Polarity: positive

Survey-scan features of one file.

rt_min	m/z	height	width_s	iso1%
4.42	678.095	1.1e2	4	-
4.42	819.202	9.4e1	4	-
4.42	801.193	5.7e1	5	-
4.43	679.104	8.7e1	5	-
4.45	535.148	7.3e2	3	-
4.46	480.227	6.6e2	3	24
4.47	579.176	7.2e1	7	-
4.50	482.243	4.7e2	3	31
4.52	653.143	1.1e2	2	34
4.52	593.156	8.5e1	8	-
4.52	683.150	1.1e3	4	33
4.52	596.171	1.3e2	7	-
4.54	279.174	1.1e2	3	-
4.56	433.116	5.9e2	3	25
4.56	496.224	7.7e1	3	-
4.57	593.163	7.8e1	4	-
4.57	609.195	7.0e1	3	-
4.62	581.157	7.0e1	3	-
4.63	339.075	4.5e2	3	21
4.63	347.176	6.7e1	5	-
4.63	611.176	6.6e1	3	-
4.64	358.149	7.1e1	3	-
4.65	503.195	7.3e2	4	31
4.65	593.156	2.8e2	4	36
4.65	341.144	1.6e2	3	-
4.65	323.135	1.5e2	4	-
4.65	538.233	1.1e2	3	-
4.66	757.205	5.1e2	3	40
4.66	609.187	1.0e2	4	-
4.66	596.167	6.4e1	4	-
4.67	787.217	2.6e2	3	44
4.68	147.045	2.7e2	3	-
4.71	463.128	5.5e2	4	24
4.73	449.112	6.5e2	3	22
4.73	557.161	6.7e1	5	-
4.74	339.077	2.2e2	4	-
4.74	831.248	7.1e1	3	-
4.75	655.195	1.3e2	4	-
4.76	321.064	2.6e2	3	22
4.77	479.120	1.4e2	4	-
4.80	577.164	1.1e2	8	-
4.82	147.046	1.3e2	5	-
4.84	802.235	4.2e3	3	25
4.84	854.138	5.7e1	3	-
4.85	801.211	1.1e4	2	-
4.85	177.056	1.1e2	5	-
4.85	855.152	7.5e1	5	-
4.85	803.835	6.2e1	3	-
4.85	741.210	3.6e3	4	35
4.85	494.141	2.4e2	3	-
4.86	493.138	9.5e2	3	23
4.86	331.084	8.5e2	4	20
4.86	1571.441	7.9e1	3	86
4.87	771.198	1.1e4	2	-
4.87	772.222	4.2e3	4	25
4.87	1541.425	7.6e1	3	100
4.87	824.138	7.2e1	5	-
4.88	825.136	8.3e1	4	45
4.90	385.134	1.7e2	3	20
4.90	655.194	6.5e2	3	29
4.90	347.081	1.8e2	3	-
4.91	509.136	1.0e2	4	-
4.93	595.173	1.2e2	17	-
4.94	515.159	3.4e2	4	-
4.94	207.071	1.5e2	5	-
4.96	567.182	8.3e1	3	-
4.96	355.123	7.2e1	5	-
4.97	182.192	6.9e1	4	-
4.98	700.195	6.0e1	4	-
4.99	671.195	1.3e2	4	38
5.01	594.278	7.8e1	12	-
5.01	510.242	6.9e1	3	24
5.02	639.196	2.5e3	3	30
5.02	569.314	7.3e1	3	-
5.03	594.271	6.9e1	9	-
5.06	609.188	2.2e2	4	-
5.08	509.139	8.2e1	4	-
5.09	577.160	9.8e2	4	31
5.09	158.964	8.4e1	42	-
5.11	625.180	5.4e2	3	-
5.11	317.039	8.2e1	5	-
5.11	447.190	7.1e1	3	-
5.12	741.210	5.9e2	4	35
5.12	569.195	1.2e2	2	-
5.12	552.265	7.1e1	6	37
5.13	787.212	8.2e1	2	34
5.14	801.230	2.8e2	4	-
5.15	772.219	2.8e2	5	32
5.15	393.206	5.4e1	3	-
5.16	771.220	7.1e2	4	41
5.18	158.966	9.2e1	3	-
5.19	433.120	6.1e1	4	-
5.23	353.090	4.8e2	4	21
5.23	158.963	9.0e1	5	-
5.24	859.199	6.4e2	3	44
5.28	493.118	4.5e3	2	-
5.28	985.269	2.2e3	4	45
5.28	494.134	1.8e3	4	-
5.28	495.147	4.1e2	5	-
5.28	331.086	1.2e2	3	-
5.28	1039.182	9.0e1	4	-
5.29	522.249	8.4e1	6	-
5.30	492.133	1.3e2	3	-
5.31	955.254	8.9e1	2	-
5.32	463.128	4.3e2	4	26
5.32	214.184	2.5e2	4	-
5.32	829.200	7.0e1	4	-
5.34	507.121	1.0e2	4	-
5.34	195.143	6.1e1	3	-
5.41	158.965	1.0e2	13	-
5.43	520.240	5.8e1	5	-
5.46	659.204	1.0e2	3	-
5.48	744.225	1.1e2	5	-
5.50	831.238	5.0e2	4	-
5.50	833.245	7.5e1	4	-
5.50	493.137	9.0e2	4	26
5.52	719.225	9.9e2	4	36
5.52	754.269	1.3e2	3	-
5.53	689.213	1.1e3	4	38
5.53	515.161	3.0e2	4	29
5.53	671.200	6.3e1	5	-
5.56	557.173	1.1e2	3	-
5.56	835.279	5.5e1	4	-
5.57	158.963	9.1e1	3	-
5.57	801.243	7.7e1	4	-
5.62	659.204	1.6e2	4	30
5.66	802.229	2.0e2	5	43
5.67	801.232	4.5e2	4	49
5.68	567.177	9.9e1	4	43
5.71	689.212	1.2e3	4	37
5.73	771.216	1.1e2	5	38
5.76	411.040	6.5e2	5	-
5.76	412.049	1.4e2	5	-
5.76	331.085	1.3e2	4	-
5.76	213.152	1.0e2	4	-
5.79	579.142	1.8e2	5	33
5.82	557.171	3.3e2	4	32
5.88	139.043	6.8e1	3	-
5.89	831.247	6.0e1	6	46
6.04	700.204	6.5e1	4	-
6.05	130.968	6.0e1	27	-
6.06	659.199	5.5e1	5	-
6.09	671.199	5.7e1	4	-
6.11	689.214	2.1e2	6	35
6.20	113.966	6.0e1	42	-
6.22	557.170	1.2e2	5	-
6.27	689.214	1.0e2	5	-
6.30	430.135	1.2e2	6	40
6.30	179.146	7.2e1	2	-
6.33	669.185	9.3e1	5	41
6.38	557.168	8.1e2	6	33
6.38	796.272	3.8e2	5	43
6.38	547.296	5.8e1	5	37
6.38	761.233	1.8e3	5	40
6.38	801.226	1.7e2	5	37
6.38	873.187	1.3e2	5	57
6.38	778.240	8.6e1	4	-
6.38	556.167	7.0e1	3	-
6.38	817.205	5.4e1	4	-
6.39	874.176	6.1e1	6	-
6.46	419.102	7.4e1	6	-
6.50	130.970	6.1e1	84	-
6.61	158.964	1.2e2	65	-
6.67	128.955	5.5e1	44	-
6.89	158.964	1.4e2	40	-
6.94	113.966	5.8e1	39	-
6.97	599.310	6.2e1	7	-
7.02	111.022	6.8e1	9	-
7.05	331.083	6.3e2	8	22
7.07	527.161	3.6e2	6	29
7.12	351.219	2.8e2	5	-
7.12	364.139	1.8e2	9	30
7.12	266.063	7.8e1	3	-
7.13	710.376	4.9e2	5	69
7.13	195.140	1.9e2	8	17
7.13	383.158	1.0e2	7	-
7.13	352.231	7.8e1	6	-
7.14	275.202	6.4e2	7	22
7.14	293.214	4.3e2	7	-
7.14	713.381	1.7e2	5	39
7.14	294.221	1.0e2	6	-
7.15	385.160	8.4e1	7	-
7.15	149.135	6.6e1	8	-
7.16	266.067	7.3e1	5	-
7.27	527.159	2.4e2	8	28
7.48	165.131	7.4e1	9	-
7.48	165.129	6.9e1	9	-
7.48	147.119	5.7e1	6	-
7.55	277.219	2.5e2	6	-
7.55	353.233	2.3e2	4	-
7.55	195.140	2.2e2	9	-
7.55	717.416	1.8e2	5	34
7.55	307.094	9.5e1	8	-
7.55	612.296	7.8e1	5	62
7.55	213.153	6.3e1	5	-
7.56	714.407	4.1e2	6	72
7.56	295.230	3.8e2	8	22
7.56	385.176	1.0e2	9	-
7.56	366.154	8.8e1	7	34
7.56	354.249	6.8e1	7	-
